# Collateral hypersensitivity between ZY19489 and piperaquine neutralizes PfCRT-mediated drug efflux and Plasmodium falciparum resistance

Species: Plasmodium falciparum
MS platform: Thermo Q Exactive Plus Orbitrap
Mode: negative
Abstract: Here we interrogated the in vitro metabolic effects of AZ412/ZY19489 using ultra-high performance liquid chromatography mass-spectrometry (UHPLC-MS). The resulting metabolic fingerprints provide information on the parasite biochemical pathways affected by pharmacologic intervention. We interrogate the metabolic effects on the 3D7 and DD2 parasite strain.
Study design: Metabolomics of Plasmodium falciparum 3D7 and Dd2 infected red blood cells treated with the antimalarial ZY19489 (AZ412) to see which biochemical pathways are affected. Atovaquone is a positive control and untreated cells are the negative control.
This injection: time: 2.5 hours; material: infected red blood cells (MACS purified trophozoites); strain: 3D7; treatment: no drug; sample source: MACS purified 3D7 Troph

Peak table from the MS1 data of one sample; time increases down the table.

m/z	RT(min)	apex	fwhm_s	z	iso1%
318.193	19.16	6.6e4	6	-	-
416.228	19.17	5.7e5	6	1	18
372.221	19.17	4.8e5	5	1	15
415.232	19.17	2.9e5	5	1	18
406.192	19.17	1.9e5	5	-	-
621.414	19.17	1.6e5	4	1	37
392.207	19.17	1.5e5	6	-	-
371.225	19.17	1.1e5	5	-	-
327.266	19.17	6.0e4	6	-	-
290.154	19.17	5.8e4	4	-	-
346.180	19.18	2.5e5	5	-	-
317.201	19.18	1.3e5	8	-	-
537.356	19.18	1.3e5	6	-	-
526.460	19.18	1.2e5	10	-	-
305.201	19.18	1.0e5	5	-	-
610.446	19.18	8.7e4	5	-	-
539.372	19.18	8.5e4	12	-	-
566.419	19.18	7.7e4	7	-	-
348.177	19.18	7.7e4	5	-	-
582.487	19.18	7.2e4	5	-	-
400.235	19.18	6.7e4	13	-	-
387.251	19.18	6.7e4	40	-	-
650.514	19.18	6.2e4	3	-	-
294.172	19.19	5.4e5	8	1	17
434.312	19.19	1.4e5	5	-	-
313.167	19.19	1.2e5	5	-	-
367.225	19.19	8.2e4	39	-	-
340.306	19.19	6.5e4	6	-	-
433.315	19.19	6.0e4	4	-	-
389.246	19.20	1.4e5	6	-	-
481.403	19.20	6.9e4	6	-	-
566.456	19.20	5.9e4	6	-	-
319.217	19.21	4.8e5	5	1	16
411.240	19.21	3.7e5	5	1	22
365.246	19.21	3.2e5	8	1	21
346.261	19.21	3.0e5	6	1	20
385.308	19.21	2.7e5	14	1	22
322.217	19.21	6.4e4	3	-	-
292.157	19.21	5.9e4	44	-	-
373.313	19.22	2.7e5	5	1	17
352.251	19.22	2.5e5	13	-	-
395.329	19.22	2.3e5	6	1	23
408.280	19.22	1.8e5	5	-	-
418.317	19.22	1.8e5	5	-	-
362.256	19.22	1.2e5	7	-	-
394.295	19.22	1.2e5	5	-	-
417.320	19.22	8.4e4	4	-	-
652.602	19.22	8.3e4	3	-	-
353.210	19.22	6.1e4	19	-	-
372.313	19.22	5.7e4	2	-	-
295.156	19.23	7.4e4	9	-	-
416.323	19.23	6.6e4	8	-	-
332.245	19.24	3.3e5	5	1	19
309.256	19.24	2.5e5	5	-	-
341.198	19.24	1.0e5	6	-	-
350.175	19.24	7.1e4	5	-	-
264.138	19.25	2.6e5	5	-	-
281.177	19.25	2.4e5	8	-	-
426.324	19.25	1.3e5	6	-	-
391.275	19.25	9.9e4	8	-	-
266.135	19.25	9.9e4	5	-	-
541.460	19.25	9.7e4	4	-	-
269.140	19.25	6.4e4	6	-	-
323.199	19.25	6.2e4	41	-	-
387.305	19.25	5.9e4	8	-	-
579.513	19.26	1.3e5	4	1	37
384.313	19.26	9.5e4	9	-	-
477.178	19.26	6.4e4	3	-	-
296.224	19.26	6.0e4	26	-	-
355.298	19.26	6.0e4	10	-	-
353.282	19.27	4.4e5	8	1	21
330.185	19.27	2.2e5	6	1	26
360.202	19.27	2.1e5	6	1	22
262.182	19.27	1.9e5	31	-	-
493.366	19.27	1.9e5	5	1	37
380.209	19.27	1.7e5	8	-	-
313.222	19.27	1.5e5	8	-	-
385.236	19.27	1.3e5	22	-	-
382.309	19.27	8.0e4	5	-	-
406.244	19.27	8.0e4	8	-	-
336.303	19.27	6.1e4	4	-	-
339.230	19.28	6.1e5	6	1	21
302.190	19.28	5.4e5	5	1	27
315.266	19.28	3.7e5	6	1	17
399.252	19.28	3.3e5	8	1	22
457.403	19.28	2.4e5	27	1	30
509.397	19.28	2.1e5	5	1	28
359.212	19.28	1.9e5	9	-	-
521.398	19.28	1.4e5	4	-	-
332.272	19.28	1.3e5	6	-	-
375.207	19.28	1.3e5	6	-	-
275.187	19.28	1.2e5	8	-	-
408.313	19.28	1.1e5	5	-	-
283.204	19.28	1.0e5	20	-	-
521.361	19.28	8.7e4	7	-	-
267.161	19.28	7.8e4	15	-	-
368.209	19.28	7.2e4	49	-	-
279.172	19.28	7.1e4	7	-	-
467.351	19.28	7.0e4	20	-	-
355.253	19.28	6.6e4	5	-	-
381.314	19.28	6.0e4	17	-	-
412.272	19.29	5.5e5	6	1	25
323.235	19.29	3.1e5	12	1	23
320.201	19.29	1.7e5	16	-	-
537.393	19.29	1.1e5	6	-	-
388.227	19.29	1.1e5	8	-	-
798.726	19.29	9.3e4	14	2	93
471.345	19.29	7.9e4	15	-	-
359.206	19.29	7.8e4	6	-	-
304.157	19.29	7.7e4	10	-	-
322.198	19.29	5.8e4	12	-	-
314.235	19.30	3.3e5	9	1	17
316.170	19.30	2.2e5	13	-	-
345.249	19.30	1.6e5	20	-	-
333.256	19.30	7.0e4	13	-	-
435.986	19.30	6.3e4	3	-	-
402.008	19.31	5.2e5	5	-	-
391.979	19.31	1.9e5	5	-	-
460.031	19.31	1.6e5	5	-	-
375.251	19.31	1.2e5	7	-	-
393.976	19.31	6.8e4	3	-	-
550.388	19.31	5.8e4	9	-	-
380.246	19.32	5.3e5	6	1	23
316.250	19.32	3.5e5	5	1	17
373.264	19.32	3.4e5	6	1	26
407.257	19.32	3.0e5	6	1	22
376.235	19.32	2.5e5	6	1	24
288.219	19.32	2.1e5	6	-	-
333.196	19.32	1.3e5	7	-	-
390.213	19.32	9.6e4	5	-	-
579.404	19.32	8.0e4	14	-	-
318.167	19.32	7.9e4	12	-	-
253.145	19.32	6.6e4	6	-	-
446.015	19.32	6.0e4	2	-	-
279.209	19.32	3.1e5	7	1	16
352.191	19.32	2.0e5	6	-	-
343.225	19.32	1.4e5	42	-	-
381.241	19.32	1.3e5	69	-	-
526.388	19.32	9.1e4	10	-	-
303.230	19.32	8.2e4	4	-	-
354.188	19.32	5.9e4	4	-	-
389.216	19.32	5.7e4	3	-	-
320.188	19.32	5.7e4	37	-	-
331.181	19.33	5.6e5	9	-	-
286.203	19.33	5.0e5	16	1	18
345.241	19.33	3.2e5	11	1	18
333.178	19.33	1.9e5	9	-	-
372.240	19.33	1.9e5	22	-	-
311.976	19.33	1.4e5	5	-	-
323.272	19.33	8.4e4	10	-	-
501.241	19.33	6.3e4	5	-	-
577.388	19.33	6.1e4	5	-	-
355.225	19.34	5.5e5	12	1	18
401.216	19.34	3.5e5	5	-	-
366.230	19.34	3.4e5	25	-	-
318.230	19.34	2.2e5	12	-	-
285.219	19.34	1.9e5	28	-	-
341.210	19.34	1.9e5	11	-	-
264.161	19.34	1.7e5	17	-	-
596.430	19.34	1.1e5	6	-	-
378.191	19.34	9.1e4	5	-	-
329.154	19.34	9.0e4	4	-	-
471.382	19.34	8.8e4	10	-	-
399.202	19.34	8.7e4	5	-	-
358.205	19.34	8.2e4	5	-	-
346.204	19.34	7.8e4	16	-	-
522.356	19.34	7.4e4	8	-	-
481.366	19.34	7.4e4	10	-	-
593.383	19.34	6.6e4	3	-	-
358.261	19.34	6.4e4	7	-	-
349.191	19.34	6.3e4	30	-	-
523.340	19.34	6.2e4	3	-	-
595.399	19.34	6.1e4	3	-	-
309.172	19.35	2.9e5	5	1	20
251.177	19.35	1.5e5	6	-	-
413.340	19.35	1.4e5	8	-	-
315.194	19.35	1.4e5	10	-	-
592.398	19.35	8.1e4	3	-	-
361.221	19.36	1.1e5	6	-	-
362.218	19.37	2.3e5	6	-	-
416.228	19.37	1.9e5	7	-	-
372.221	19.37	1.9e5	6	-	-
331.233	19.37	1.1e5	6	-	-
406.192	19.37	8.5e4	6	-	-
367.233	19.37	6.6e4	32	-	-
307.240	19.37	6.3e4	10	-	-
439.356	19.38	2.4e5	7	1	28
346.225	19.38	1.9e5	13	-	-
345.196	19.38	1.6e5	7	-	-
279.180	19.38	1.3e5	7	-	-
258.208	19.38	8.3e4	13	-	-
347.193	19.38	6.0e4	5	-	-
309.220	19.39	5.8e5	7	1	19
418.317	19.39	3.1e5	9	1	18
423.324	19.39	3.0e5	11	1	24
373.313	19.39	3.0e5	9	-	-
313.251	19.39	2.3e5	6	-	-
408.280	19.39	2.0e5	9	-	-
394.295	19.39	1.6e5	9	-	-
417.320	19.39	1.4e5	9	-	-
622.519	19.39	8.8e4	3	-	-
375.243	19.39	8.0e4	11	-	-
645.462	19.39	8.0e4	3	-	-
318.193	19.39	6.4e4	5	-	-
359.293	19.40	4.5e5	7	1	21
459.271	19.40	4.0e5	5	1	23
349.227	19.40	2.4e5	11	-	-
458.274	19.40	2.1e5	5	-	-
702.520	19.40	2.0e5	4	1	42
411.263	19.40	1.6e5	5	-	-
480.218	19.40	1.0e5	4	-	-
299.271	19.40	9.0e4	6	-	-
659.478	19.40	8.6e4	3	-	-
661.566	19.40	7.1e4	4	-	-
524.231	19.40	7.1e4	4	-	-
461.184	19.40	6.3e4	6	-	-
255.172	19.40	6.2e4	10	-	-
426.343	19.40	5.9e4	5	-	-
454.292	19.40	5.8e4	3	-	-
374.275	19.41	1.9e5	11	-	-
268.229	19.41	1.5e5	6	-	-
575.419	19.41	1.5e5	5	1	35
697.541	19.41	1.2e5	3	-	-
351.225	19.41	7.9e4	10	-	-
394.272	19.41	6.9e4	5	-	-
279.161	19.41	6.5e4	5	-	-
313.167	19.41	6.2e4	5	-	-
482.283	19.41	5.7e4	3	-	-
448.327	19.42	1.8e5	6	-	-
596.539	19.42	1.4e5	5	-	-
427.355	19.42	8.9e4	10	-	-
724.409	19.42	8.7e4	3	-	-
467.230	19.42	7.6e4	3	-	-
636.462	19.43	1.3e5	4	-	-
290.177	19.43	9.9e4	9	-	-
447.331	19.43	8.7e4	6	-	-
414.299	19.43	8.6e4	9	-	-
767.452	19.43	8.6e4	3	-	-
344.259	19.43	8.1e4	3	-	-
555.298	19.43	7.9e4	5	-	-
371.329	19.43	7.7e4	7	-	-
510.393	19.43	7.3e4	6	-	-
345.277	19.43	6.8e4	9	-	-
337.287	19.43	6.7e4	14	-	-
363.207	19.43	6.5e4	5	-	-
400.255	19.43	6.3e4	5	-	-
593.419	19.43	5.9e4	9	-	-
726.498	19.44	3.3e5	5	1	52
640.351	19.44	2.4e5	5	1	40
283.240	19.44	2.2e5	9	-	-
322.276	19.44	1.4e5	6	-	-
690.367	19.44	1.4e5	3	-	-
401.267	19.44	1.1e5	18	-	-
357.313	19.44	9.1e4	7	-	-
623.441	19.44	8.0e4	3	-	-
346.240	19.44	7.6e4	4	-	-
484.377	19.44	6.2e4	17	-	-
517.226	19.44	6.0e4	4	-	-
559.377	19.44	5.7e4	2	-	-
449.175	19.45	4.3e5	6	1	23
329.209	19.45	3.0e5	5	1	14
509.361	19.45	1.7e5	6	1	31
595.508	19.45	1.3e5	6	1	32
501.251	19.45	1.1e5	5	-	-
362.256	19.45	1.1e5	6	-	-
582.487	19.45	8.4e4	4	-	-
330.249	19.45	7.8e4	7	-	-
597.543	19.45	7.2e4	3	-	-
668.383	19.45	7.2e4	2	-	-
278.213	19.45	6.5e4	8	-	-
406.225	19.45	6.4e4	11	-	-
297.219	19.46	5.0e5	26	1	18
329.217	19.46	1.5e5	33	-	-
496.341	19.46	9.4e4	6	-	-
293.225	19.46	7.9e4	7	-	-
277.145	19.46	7.5e4	7	-	-
316.250	19.47	5.9e5	6	1	18
368.293	19.47	2.8e5	6	1	21
347.212	19.47	1.4e5	10	-	-
479.387	19.47	1.2e5	7	-	-
400.291	19.47	9.2e4	31	-	-
348.196	19.47	8.0e4	14	-	-
377.246	19.47	6.6e4	25	-	-
332.224	19.47	6.2e4	15	-	-
289.214	19.47	6.1e4	5	-	-
410.276	19.47	6.1e4	6	-	-
359.228	19.47	6.0e4	43	-	-
303.230	19.48	5.2e5	5	1	15
302.190	19.48	4.1e5	5	-	-
293.188	19.48	2.9e5	6	1	19
267.217	19.48	2.5e5	7	-	-
333.220	19.48	2.1e5	5	-	-
263.214	19.48	1.5e5	6	-	-
391.239	19.48	1.2e5	6	-	-
256.229	19.48	1.0e5	5	-	-
579.513	19.48	9.6e4	4	-	-
292.206	19.48	9.2e4	5	-	-
426.250	19.48	7.8e4	24	-	-
466.367	19.48	6.2e4	5	-	-
360.202	19.48	5.7e4	3	-	-
395.329	19.49	2.5e5	6	1	24
415.283	19.49	1.7e5	9	-	-
753.259	19.49	1.5e5	6	1	36
304.187	19.49	1.4e5	5	-	-
405.254	19.49	1.1e5	7	-	-
276.198	19.49	1.1e5	7	-	-
369.313	19.49	9.7e4	5	-	-
359.212	19.49	8.8e4	6	-	-
493.366	19.49	8.7e4	6	-	-
416.278	19.49	7.6e4	4	-	-
325.203	19.49	6.8e4	3	-	-
485.234	19.49	6.7e4	3	-	-
279.172	19.49	6.5e4	3	-	-
404.270	19.49	6.2e4	6	-	-
401.340	19.50	2.8e5	9	-	-
302.235	19.50	2.0e5	6	-	-
317.224	19.50	1.6e5	5	-	-
350.283	19.50	1.4e5	8	-	-
420.223	19.50	1.2e5	5	-	-
403.191	19.50	9.5e4	4	-	-
379.225	19.50	8.6e4	27	-	-
330.209	19.50	7.2e4	5	-	-
409.309	19.50	6.9e4	6	-	-
951.260	19.50	6.4e4	3	-	-
351.207	19.50	6.2e4	7	-	-
267.209	19.50	6.0e4	5	-	-
449.152	19.51	5.7e5	5	1	20
363.230	19.51	2.3e5	6	1	24
320.209	19.51	1.6e5	6	-	-
382.225	19.51	1.3e5	52	-	-
483.382	19.51	9.0e4	5	-	-
465.299	19.51	6.9e4	9	-	-
499.377	19.51	6.3e4	2	-	-
480.346	19.52	3.6e5	7	1	26
250.146	19.52	3.0e5	6	-	-
301.206	19.52	2.9e5	5	-	-
364.215	19.52	2.1e5	13	1	23
303.203	19.52	1.0e5	3	-	-
324.196	19.52	8.6e4	3	-	-
328.234	19.52	6.0e4	3	-	-
322.186	19.53	4.3e5	4	-	-
288.219	19.53	4.0e5	5	1	16
321.190	19.53	1.9e5	4	-	-
322.203	19.53	1.8e5	35	-	-
294.220	19.53	1.7e5	5	-	-
317.201	19.53	1.5e5	5	-	-
336.196	19.53	1.3e5	7	-	-
356.201	19.53	1.2e5	7	-	-
482.398	19.53	1.1e5	3	-	-
406.244	19.53	9.8e4	8	-	-
526.497	19.53	9.4e4	5	-	-
349.214	19.53	8.8e4	7	-	-
309.172	19.53	8.0e4	3	-	-
328.178	19.53	7.5e4	6	-	-
509.397	19.53	7.2e4	5	-	-
307.204	19.53	7.0e4	35	-	-
347.206	19.53	6.4e4	2	-	-
412.235	19.53	5.7e4	5	-	-
484.413	19.54	1.4e5	6	-	-
593.528	19.54	1.3e5	7	-	-
740.513	19.54	1.2e5	3	1	52
333.202	19.54	1.2e5	5	-	-
476.184	19.54	7.3e4	3	-	-
381.313	19.54	7.2e4	15	-	-
650.549	19.54	7.1e4	6	-	-
537.393	19.54	7.0e4	7	-	-
627.534	19.54	6.0e4	3	-	-
443.314	19.54	5.8e4	6	-	-
592.544	19.55	3.3e5	3	1	35
647.539	19.55	2.4e5	5	1	37
554.492	19.55	9.7e4	3	-	-
433.335	19.55	8.4e4	6	-	-
409.314	19.55	8.3e4	5	-	-
610.555	19.55	8.2e4	3	-	-
609.523	19.55	1.7e5	6	1	46
543.476	19.55	1.5e5	4	-	-
716.536	19.55	1.4e5	5	1	42
608.539	19.55	1.3e5	3	-	-
633.498	19.55	1.2e5	3	-	-
553.460	19.55	1.0e5	6	-	-
625.518	19.55	1.0e5	6	-	-
555.476	19.55	1.0e5	5	-	-
607.507	19.55	9.1e4	6	-	-
649.493	19.55	8.2e4	3	-	-
415.319	19.56	6.1e5	15	-	-
650.477	19.56	4.4e5	5	1	33
501.278	19.56	3.2e5	5	1	23
386.329	19.56	2.8e5	5	-	-
362.285	19.56	2.6e5	5	-	-
500.282	19.56	2.4e5	5	-	-
688.493	19.56	2.0e5	4	1	36
723.567	19.56	1.8e5	5	1	40
721.551	19.56	1.5e5	5	-	-
429.279	19.56	1.4e5	5	-	-
663.472	19.56	1.3e5	6	-	-
675.604	19.56	1.3e5	4	-	-
372.312	19.56	9.9e4	5	-	-
637.456	19.56	9.1e4	3	-	-
485.434	19.56	8.9e4	5	-	-
552.439	19.56	7.9e4	8	-	-
